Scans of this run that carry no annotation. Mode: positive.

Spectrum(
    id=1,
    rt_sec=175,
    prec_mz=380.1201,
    x=[380.116, 248.075, 174.069, 378.155, 130.033, 362.256, 365.284, 97.078, 153.077, 100.088],
    relInt=[1.000, 0.164, 0.103, 0.054, 0.040, 0.038, 0.035, 0.032, 0.031, 0.030]
)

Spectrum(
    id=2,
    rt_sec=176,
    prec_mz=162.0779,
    x=[105.077, 103.049, 91.029, 130.071, 97.010, 115.057, 162.077, 160.072, 105.959, 109.069],
    relInt=[1.000, 0.482, 0.473, 0.428, 0.393, 0.366, 0.339, 0.330, 0.312, 0.286]
)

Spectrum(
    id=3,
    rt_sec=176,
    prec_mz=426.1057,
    x=[276.069, 97.022, 362.112, 294.114, 136.062, 95.018, 316.080, 309.029, 99.043, 112.050],
    relInt=[1.000, 0.409, 0.396, 0.254, 0.228, 0.201, 0.175, 0.172, 0.162, 0.162]
)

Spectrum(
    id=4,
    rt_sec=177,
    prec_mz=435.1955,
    x=[435.200, 303.154, 136.060, 288.037, 190.972, 304.150, 267.051, 370.035, 415.088, 126.090],
    relInt=[1.000, 0.880, 0.078, 0.054, 0.052, 0.052, 0.051, 0.050, 0.049, 0.048]
)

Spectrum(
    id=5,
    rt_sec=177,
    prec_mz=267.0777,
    x=[136.061, 119.035, 137.057, 109.051, 94.036, 101.100, 107.053, 121.052, 110.044, 92.016],
    relInt=[1.000, 0.334, 0.102, 0.099, 0.069, 0.031, 0.028, 0.028, 0.027, 0.027]
)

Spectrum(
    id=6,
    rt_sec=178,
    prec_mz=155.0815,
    x=[127.088, 99.090, 108.059, 122.062, 155.078, 135.052],
    relInt=[1.000, 0.321, 0.284, 0.226, 0.184, 0.037]
)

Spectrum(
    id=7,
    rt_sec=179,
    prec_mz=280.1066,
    x=[123.074, 280.106, 262.083, 124.081, 108.043, 136.059, 252.149, 130.073, 94.056, 278.114],
    relInt=[1.000, 0.730, 0.510, 0.480, 0.460, 0.380, 0.380, 0.330, 0.320, 0.300]
)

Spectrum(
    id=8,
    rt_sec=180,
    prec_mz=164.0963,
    x=[105.074, 106.052, 121.056, 92.022, 122.054, 123.064, 152.032, 103.056, 93.046, 162.086],
    relInt=[1.000, 0.352, 0.327, 0.307, 0.286, 0.266, 0.241, 0.201, 0.196, 0.191]
)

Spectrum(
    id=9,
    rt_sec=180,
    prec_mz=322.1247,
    x=[322.128, 160.074, 130.063, 132.082, 127.034, 320.126, 143.075, 306.071, 96.087, 126.052],
    relInt=[1.000, 0.142, 0.140, 0.076, 0.074, 0.066, 0.053, 0.051, 0.050, 0.048]
)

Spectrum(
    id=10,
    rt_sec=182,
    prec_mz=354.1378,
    x=[354.138, 150.050, 337.049, 137.058, 136.066, 120.042, 352.140, 311.036, 174.055, 131.064],
    relInt=[1.000, 0.226, 0.198, 0.158, 0.150, 0.140, 0.135, 0.133, 0.130, 0.120]
)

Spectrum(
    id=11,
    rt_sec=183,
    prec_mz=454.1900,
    x=[454.192, 350.141, 322.139, 349.139, 136.069, 268.103, 267.068, 299.993, 320.139, 150.052],
    relInt=[1.000, 0.261, 0.131, 0.088, 0.086, 0.083, 0.074, 0.051, 0.043, 0.043]
)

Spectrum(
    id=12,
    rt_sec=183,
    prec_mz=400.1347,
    x=[266.118, 400.138, 268.098, 329.050, 336.127, 398.355, 352.053, 355.072, 119.028, 365.063],
    relInt=[1.000, 0.777, 0.697, 0.573, 0.422, 0.389, 0.303, 0.289, 0.256, 0.251]
)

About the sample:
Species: Bacteria (unidentified marine isolate)
Acquired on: micrOTOF-Q II
Medium: A1 liquid medium
Method: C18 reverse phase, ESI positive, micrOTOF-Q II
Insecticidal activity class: C
Extract: ethyl acetate
Material: bacterial culture extract
Data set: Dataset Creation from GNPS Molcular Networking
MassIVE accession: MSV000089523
